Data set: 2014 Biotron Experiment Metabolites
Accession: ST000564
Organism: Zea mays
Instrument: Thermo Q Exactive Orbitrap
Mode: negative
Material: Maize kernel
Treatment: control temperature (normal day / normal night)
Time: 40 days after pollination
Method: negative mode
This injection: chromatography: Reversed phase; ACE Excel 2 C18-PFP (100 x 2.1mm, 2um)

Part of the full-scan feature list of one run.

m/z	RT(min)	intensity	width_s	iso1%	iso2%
370.8253	0.72	8.0e4	2	-	-
804.6463	0.72	7.9e4	2	-	-
198.9446	0.72	7.7e4	3	-	-
340.8719	0.72	7.1e4	3	-	-
954.5988	0.72	6.5e4	2	-	-
888.6072	0.72	5.4e4	2	-	-
835.6444	0.72	5.3e4	1	-	-
536.7885	0.72	4.5e4	3	-	-
877.6228	0.72	4.5e4	2	-	-
704.7106	0.72	4.2e4	2	-	-
256.9104	0.72	4.1e4	3	-	-
202.9032	0.72	3.8e4	2	-	-
300.8779	0.73	1.1e5	3	-	-
808.6105	0.73	6.2e4	2	-	-
892.5710	0.73	5.9e4	1	-	-
638.6938	0.73	2.3e5	1	-	-
472.7701	0.73	1.9e5	2	-	-
722.6534	0.73	1.7e5	2	-	-
556.7305	0.73	1.5e5	1	-	-
342.9831	0.73	1.3e5	3	-	-
640.6911	0.73	1.3e5	2	-	-
806.6112	0.73	8.7e4	2	-	-
890.5735	0.73	7.7e4	1	-	-
434.8125	0.73	6.2e4	2	-	-
706.6779	0.73	6.0e4	2	-	-
516.7770	0.73	5.9e4	1	-	-
426.9449	0.73	5.2e4	2	-	-
114.9898	0.73	5.2e4	3	-	-
540.7555	0.73	5.2e4	1	-	-
372.8325	0.73	4.6e4	2	-	-
958.5578	0.73	4.4e4	1	-	-
874.5974	0.73	3.9e4	1	-	-
354.8101	0.73	3.5e4	2	-	-
974.5340	0.73	3.3e4	1	-	-
417.0197	0.73	3.2e4	2	-	-
370.8354	0.74	2.8e5	2	-	-
432.8153	0.74	2.2e5	2	-	-
286.8738	0.74	2.2e5	2	-	-
454.7981	0.74	2.0e5	2	-	-
388.8079	0.74	1.8e5	2	-	-
